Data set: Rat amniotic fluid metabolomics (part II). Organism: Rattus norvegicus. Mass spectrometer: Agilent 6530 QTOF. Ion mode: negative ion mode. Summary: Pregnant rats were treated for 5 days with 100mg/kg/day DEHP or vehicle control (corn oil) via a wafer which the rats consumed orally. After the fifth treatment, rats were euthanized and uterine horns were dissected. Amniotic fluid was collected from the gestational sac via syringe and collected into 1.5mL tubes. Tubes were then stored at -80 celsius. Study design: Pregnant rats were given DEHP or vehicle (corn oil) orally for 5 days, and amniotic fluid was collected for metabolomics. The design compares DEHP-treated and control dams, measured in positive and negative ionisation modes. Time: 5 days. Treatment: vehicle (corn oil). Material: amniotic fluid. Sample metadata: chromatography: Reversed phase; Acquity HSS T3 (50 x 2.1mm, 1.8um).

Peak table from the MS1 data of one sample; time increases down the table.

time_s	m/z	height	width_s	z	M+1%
1417	709.505	1.8e3	4	1	47
1417	787.522	1.3e3	3	1	50
1418	792.541	2.1e3	5	1	41
1418	508.876	1.6e3	46	-	-
1418	570.845	9.9e2	31	-	-
1419	337.309	1.6e3	4	-	-
1419	218.958	1.1e3	4	-	-
1419	162.932	1.1e3	50	-	-
1419	368.889	1.0e3	25	-	-
1420	722.499	3.6e3	4	1	33
1420	337.312	1.6e3	4	-	-
1420	414.889	1.4e3	40	-	-
1420	102.944	3.3e3	13	-	-
1420	300.900	1.1e3	18	-	-
1422	896.590	2.6e3	3	-	-
1422	735.521	5.0e3	5	1	42
1422	813.537	4.4e3	4	1	43
1422	906.618	3.4e3	4	1	55
1422	201.889	2.9e3	41	-	-
1422	875.508	2.0e3	4	1	54
1422	842.560	1.7e3	4	1	74
1422	881.526	1.5e3	4	1	46
1422	233.862	1.2e3	12	-	-
1422	803.510	1.2e3	4	1	73
1423	735.525	4.2e3	5	1	50
1423	842.555	2.1e3	4	1	62
1423	943.497	1.6e3	4	1	44
1423	362.942	1.3e3	11	-	-
1423	898.590	1.3e3	4	-	-
1423	831.499	1.0e3	4	-	-
1423	974.605	9.8e2	3	1	53
1423	110.976	1.0e3	16	-	-
1424	232.919	1.1e3	4	-	-
1424	818.550	1.8e3	2	1	58
1424	164.837	1.8e3	46	-	-
1424	174.867	1.2e3	6	-	-
1425	193.857	1.2e3	32	-	-
1425	125.874	1.2e3	35	-	-
1426	748.515	4.0e3	5	1	43
1426	269.840	1.0e3	17	-	-
1427	102.944	2.5e3	3	-	-
1427	215.869	1.4e3	29	-	-
1427	278.906	1.1e3	4	-	-
1427	130.878	1.5e3	47	-	-
1427	203.972	1.4e3	23	-	-
1427	886.555	1.2e3	37	1	49
1428	180.972	1.5e3	144	-	-
1428	733.549	2.4e3	4	-	-
1428	753.532	1.6e3	4	1	46
1429	831.544	1.8e3	3	1	42
1429	363.327	1.6e3	4	-	-
1429	149.919	1.4e3	41	-	-
1429	822.525	1.1e3	4	-	-
1430	310.930	2.8e3	49	-	-
1430	304.914	2.5e3	49	-	-
1431	362.939	9.6e2	5	-	-
1432	798.528	3.9e3	4	1	47
1432	138.894	2.9e3	28	-	-
1432	482.876	1.2e3	46	-	-
1432	812.551	2.8e3	4	1	51
1432	828.514	1.0e3	4	1	57
1432	802.523	9.6e2	5	1	64
1434	774.528	4.9e3	5	1	52
1434	110.977	1.3e3	11	-	-
1435	794.554	3.5e3	4	1	43
1435	300.903	9.7e2	5	-	-
1435	848.545	1.7e3	5	1	44
1436	165.895	1.6e3	35	-	-
1436	414.886	1.4e3	5	-	-
1436	191.862	1.3e3	46	-	-
1436	233.860	1.2e3	9	-	-
1437	207.836	3.4e3	30	-	-
1437	175.958	1.0e3	15	-	-
1437	205.840	4.3e3	30	-	-
1437	814.515	1.2e3	4	-	-
1438	369.239	1.2e3	37	-	-
1438	203.885	2.1e3	46	-	-
1438	209.833	1.4e3	30	-	-
1438	892.528	1.1e3	6	1	60
1439	160.842	3.5e3	27	-	-
1439	162.839	3.2e3	36	-	-
1439	184.899	1.3e3	29	-	-
1439	898.558	1.3e3	4	1	66
1439	489.214	1.2e3	21	-	-
1439	800.545	2.9e3	6	1	52
1439	352.918	1.4e3	46	-	-
1439	659.512	1.1e3	5	1	48
1440	482.329	3.3e3	7	-	-
1440	362.946	2.6e3	4	-	-
1440	666.439	1.4e3	3	-	-
1440	140.897	1.1e3	18	-	-
1440	570.466	5.6e3	3	1	41
1440	192.928	4.5e3	36	-	-
1440	580.495	3.8e3	4	1	39
1440	760.550	2.3e3	4	1	49
1440	148.930	2.1e3	10	-	-
1440	483.329	2.1e3	14	1	25
1440	381.264	1.2e3	4	-	-
1441	770.581	3.1e3	5	1	50
1441	820.571	2.2e3	5	1	55
1441	886.552	1.3e3	16	-	-
1441	215.958	1.1e3	10	-	-
1441	171.949	1.0e3	3	-	-
1441	869.502	1.1e3	5	-	-
1441	868.514	1.1e3	6	-	-
1441	963.482	9.8e2	5	1	47
1442	873.513	2.1e3	6	-	-
1442	951.528	2.1e3	6	1	50
1442	867.499	2.0e3	6	-	-
1442	935.483	1.7e3	6	1	61
1442	895.498	1.3e3	6	1	56
1442	180.901	1.2e3	6	-	-
1442	555.272	1.1e3	7	-	-
1442	805.526	5.1e3	5	1	45
1442	833.517	3.7e3	5	1	62
1442	687.545	1.3e3	5	1	51
1442	786.511	1.0e3	4	1	46
1442	219.954	9.7e2	7	-	-
1443	146.924	5.6e3	41	-	-
1443	429.190	1.1e3	7	-	-
1443	171.945	1.1e3	7	-	-
1443	400.158	1.1e3	6	-	-
1443	102.934	3.3e3	14	-	-
1443	832.525	2.1e3	4	-	-
1443	942.542	1.5e3	4	-	-
1443	431.196	1.0e3	11	-	-
1444	184.897	1.9e3	19	-	-
1444	864.532	1.2e3	5	1	58
1444	348.950	1.8e3	12	-	-
1445	362.945	3.1e3	30	-	-
1445	812.543	1.8e3	4	1	44
1445	508.878	1.1e3	16	-	-
1445	588.476	2.4e3	5	1	44
1445	128.880	2.2e3	18	-	-
1445	164.837	1.7e3	18	-	-
1445	489.215	1.5e3	17	-	-
1445	598.508	1.4e3	3	-	-
1445	232.923	1.3e3	6	-	-
1445	590.484	1.3e3	5	-	-
1446	130.878	1.8e3	16	-	-
1446	840.533	1.5e3	3	-	-
1446	758.577	1.3e3	4	-	-
1446	140.900	1.1e3	15	-	-
1446	818.519	5.7e3	5	1	51
1446	740.504	5.2e3	4	1	47
1446	481.330	4.4e3	5	-	-
1446	339.327	3.1e3	3	1	29
1446	880.490	2.3e3	4	1	49
1446	886.519	2.2e3	4	1	44
1446	808.494	1.6e3	4	1	51
1446	918.546	1.5e3	5	1	73
1446	493.359	9.9e2	4	-	-
1446	954.497	9.6e2	5	1	42
1447	948.475	2.0e3	3	1	44
1447	232.918	1.4e3	11	-	-
1447	125.874	1.2e3	17	-	-
1448	207.836	3.1e3	16	-	-
1448	197.807	1.5e3	10	-	-
1448	788.545	1.1e3	5	1	50
1448	182.900	2.5e3	42	-	-
1448	440.891	1.2e3	5	-	-
1449	546.172	1.2e3	4	1	40
1450	619.289	4.4e3	37	1	37
1450	763.553	1.7e3	5	1	53
1450	578.199	1.5e3	4	1	35
1450	576.201	1.3e3	5	-	-
1450	586.227	1.2e3	3	-	-
1450	556.201	1.1e3	4	1	48
1450	841.568	2.3e3	5	1	45
1450	554.204	1.4e3	6	-	-
1450	174.868	1.3e3	20	-	-
1450	909.557	9.7e2	4	-	-
1451	134.886	4.4e3	13	-	-
1451	209.836	1.2e3	4	-	-
1451	365.342	2.6e3	4	1	37
1451	440.887	1.5e3	16	-	-
1451	169.834	1.0e3	9	-	-
1452	160.842	4.5e3	17	1	11
1452	205.841	3.5e3	16	-	-
1452	209.834	1.2e3	16	-	-
1452	352.918	1.8e3	18	-	-
1452	191.861	1.3e3	16	-	-
1453	862.493	1.1e3	5	1	63
1453	316.930	1.0e3	4	-	-
1453	221.903	1.0e3	15	-	-
1453	906.504	3.0e3	5	1	55
1453	974.491	2.4e3	6	1	52
1453	834.506	2.1e3	6	1	74
1453	902.494	1.2e3	4	-	-
1453	363.946	9.8e2	36	-	-
1454	836.572	3.0e3	4	1	52
1454	912.519	2.7e3	5	1	54
1454	846.598	2.5e3	5	-	-
1454	403.164	1.8e3	23	-	-
1454	847.614	1.5e3	3	-	-
1454	159.978	1.3e3	4	-	-
1454	739.553	4.3e3	4	1	50
1454	885.552	3.2e3	7	1	50
1454	102.934	3.0e3	4	-	-
1454	879.539	2.2e3	4	1	51
